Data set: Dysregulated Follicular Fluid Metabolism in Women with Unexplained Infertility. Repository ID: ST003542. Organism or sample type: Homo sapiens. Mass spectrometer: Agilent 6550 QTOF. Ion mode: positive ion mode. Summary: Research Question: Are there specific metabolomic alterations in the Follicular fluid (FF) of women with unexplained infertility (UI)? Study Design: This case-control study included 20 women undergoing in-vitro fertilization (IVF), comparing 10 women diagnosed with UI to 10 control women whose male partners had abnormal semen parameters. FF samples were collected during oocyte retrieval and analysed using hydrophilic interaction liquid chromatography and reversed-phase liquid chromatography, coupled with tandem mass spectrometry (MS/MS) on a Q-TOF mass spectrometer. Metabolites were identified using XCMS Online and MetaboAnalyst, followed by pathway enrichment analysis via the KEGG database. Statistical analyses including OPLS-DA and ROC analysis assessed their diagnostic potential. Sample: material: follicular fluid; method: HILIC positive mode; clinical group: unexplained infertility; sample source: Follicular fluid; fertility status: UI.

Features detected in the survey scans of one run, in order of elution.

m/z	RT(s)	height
305.1118	243	2.1e3
312.2107	246	4.9e3
762.6433	246	4.7e3
769.5810	246	2.4e3
277.1150	246	2.3e3
803.5980	250	3.7e3
280.1756	250	2.6e3
825.6728	253	6.0e3
831.6273	253	5.2e3
821.6401	253	5.1e3
893.6145	253	4.0e3
823.6009	256	6.2e3
837.6128	256	5.0e3
981.7178	256	3.8e3
311.2079	259	6.3e3
839.6303	259	4.3e3
743.5952	259	3.9e3
776.5552	262	5.6e3
774.5352	262	4.6e3
795.6034	262	4.0e3
792.5750	262	3.7e3
895.6147	262	3.7e3
799.4823	262	3.4e3
697.5178	266	5.2e3
767.5402	266	5.1e3
744.5807	266	3.7e3
770.5903	266	3.6e3
756.5466	266	3.2e3
820.5162	266	2.8e3
797.5240	266	2.6e3
453.1633	271	3.2e3
592.4633	275	6.3e3
118.0640	275	5.6e3
590.4483	275	5.3e3
590.3188	275	4.4e3
144.0792	275	4.3e3
146.0589	275	3.8e3
569.2154	275	2.8e3
831.6858	277	6.4e3
268.2605	277	3.2e3
737.4647	277	2.4e3
714.3939	281	5.6e3
240.2294	281	5.5e3
592.2482	281	5.0e3
575.3171	281	4.7e3
564.3492	281	3.1e3
725.4641	281	3.0e3
704.4108	284	5.5e3
654.4256	284	5.1e3
412.2990	284	4.8e3
552.3491	284	4.7e3
652.4112	284	4.2e3
611.3870	284	3.6e3
666.4287	284	3.6e3
579.3622	284	2.7e3
709.4707	284	2.7e3
538.3352	287	5.4e3
597.3759	287	5.1e3
465.2810	291	5.4e3
408.2604	291	3.6e3
393.2814	291	2.9e3
467.2972	295	6.4e3
481.3121	295	4.8e3
241.1634	295	4.5e3
477.2788	295	3.6e3
360.2687	295	3.5e3
335.0974	295	3.4e3
516.4164	295	3.3e3
271.2214	298	6.2e3
540.3499	298	5.8e3
595.3884	298	5.1e3
410.2707	298	4.5e3
532.4309	298	3.4e3
589.4540	298	3.1e3
502.3078	298	3.1e3
141.1006	298	3.0e3
191.0723	302	5.8e3
147.1587	302	5.4e3
581.3728	302	4.8e3
356.2336	302	4.6e3
363.2361	302	4.0e3
508.3221	302	3.7e3
449.2855	302	3.6e3
638.4228	302	3.3e3
433.2803	302	3.3e3
246.0761	302	3.1e3
583.3884	306	6.5e3
314.2637	306	5.9e3
218.2005	306	5.0e3
637.4161	306	4.5e3
261.2371	306	4.5e3
411.1076	306	4.5e3
354.2301	306	4.3e3
253.1614	306	4.1e3
470.0915	306	3.7e3
484.3073	306	3.6e3
266.1144	306	3.5e3
419.2707	306	3.5e3
390.7574	306	3.5e3
365.2223	306	3.0e3
